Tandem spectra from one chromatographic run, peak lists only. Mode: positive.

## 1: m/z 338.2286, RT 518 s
strong (>30%): 59.0616
medium (5-30%): 60.0831 60.0657 303.3080 321.3111 256.2627 149.0223 282.2828
weak (<5%): 280.0793

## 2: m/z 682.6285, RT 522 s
strong (>30%): 465.3949 493.4231 439.3763 411.3494
medium (5-30%): 665.4562 383.3163 437.3610 521.4579
weak (<5%): 369.3490 665.5638

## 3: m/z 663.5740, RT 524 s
strong (>30%): 645.6345 607.3932 495.2636 551.3309
medium (5-30%): 369.3505 439.2041 262.2516 645.5592 627.6296 263.2552

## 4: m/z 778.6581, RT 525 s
strong (>30%): 778.6674 743.6224
medium (5-30%): 473.3296 221.0454 761.6398 461.2982 725.6150
weak (<5%): 713.5580 489.3204 237.0427

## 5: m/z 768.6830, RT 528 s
strong (>30%): 768.6811
medium (5-30%): 88.1120 310.3097 467.3739 495.3989
weak (<5%): 361.2764 627.5369 184.0706 627.5630 579.5309 751.5154 579.5469 495.4238 702.5374 701.6436 311.3157 683.6404 341.2919 495.4578 283.2819 751.6699 750.5598 119.0305 308.2971

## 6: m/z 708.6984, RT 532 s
strong (>30%): 708.6938
medium (5-30%): 411.3482 59.0628 575.5049 435.3480 409.3304 491.4099 632.6315 547.4741 463.3789 519.4395
weak (<5%): 603.5348 437.3636 650.6482 521.4630 264.2698 465.3961 706.4434 263.2376

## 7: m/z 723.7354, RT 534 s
strong (>30%): 723.7333 632.6359
medium (5-30%): 663.4522 650.6385 706.5061 264.2664 74.0982 607.4033 369.3560 59.0631
weak (<5%): 706.4734 370.3483 551.3275 650.6735 88.1118 641.4905 369.3428 706.5652 636.6629

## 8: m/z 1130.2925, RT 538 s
strong (>30%): 1130.3007
medium (5-30%): 371.1019 355.0703 445.1206 429.0889
weak (<5%): 341.0185 281.0516 519.1346 740.5923 503.1080 739.5767 1070.6121 266.9993 1068.5864 1112.8572 415.0406

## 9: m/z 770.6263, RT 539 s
strong (>30%): 770.6157
medium (5-30%): 547.4824 688.6530 499.3723 753.5308 685.5517 708.6276 525.4007
weak (<5%): 311.3117 705.4604 361.2780 473.3548 663.3688 712.4047 735.6099 710.5465 663.4197 88.1144 708.5952 161.1285 362.2743 263.2390 753.5917 735.5486 629.5571 497.3696 310.3253 438.3881 708.5182 685.6755 362.3038 337.2831 310.3062 501.3863 363.2838 752.6349

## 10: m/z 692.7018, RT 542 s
strong (>30%): 414.2712 413.2669 692.7020
medium (5-30%): 301.1408 302.1439 577.5214
weak (<5%): 657.6608

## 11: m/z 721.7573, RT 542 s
strong (>30%): 59.0630 721.7521 686.6174
medium (5-30%): 397.2740 369.3589 88.1125 370.3552 634.6625 451.2236 719.3268 704.5651 653.6606

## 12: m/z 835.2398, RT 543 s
strong (>30%): 835.2410
medium (5-30%): 818.6935 357.0681 356.0694 355.0667
weak (<5%): 562.4541 358.0727 221.0834 590.4905 283.0507 431.0801 281.0504 578.5124 504.1097 800.6994 524.4722 576.5148 505.1099 602.5232 282.0497 430.0862 222.0802 342.0172 775.6093 561.4317 775.5319 536.4443 561.4592 521.4432 589.4940 684.5993 589.4671 416.0471 715.4376 184.0694 538.4569

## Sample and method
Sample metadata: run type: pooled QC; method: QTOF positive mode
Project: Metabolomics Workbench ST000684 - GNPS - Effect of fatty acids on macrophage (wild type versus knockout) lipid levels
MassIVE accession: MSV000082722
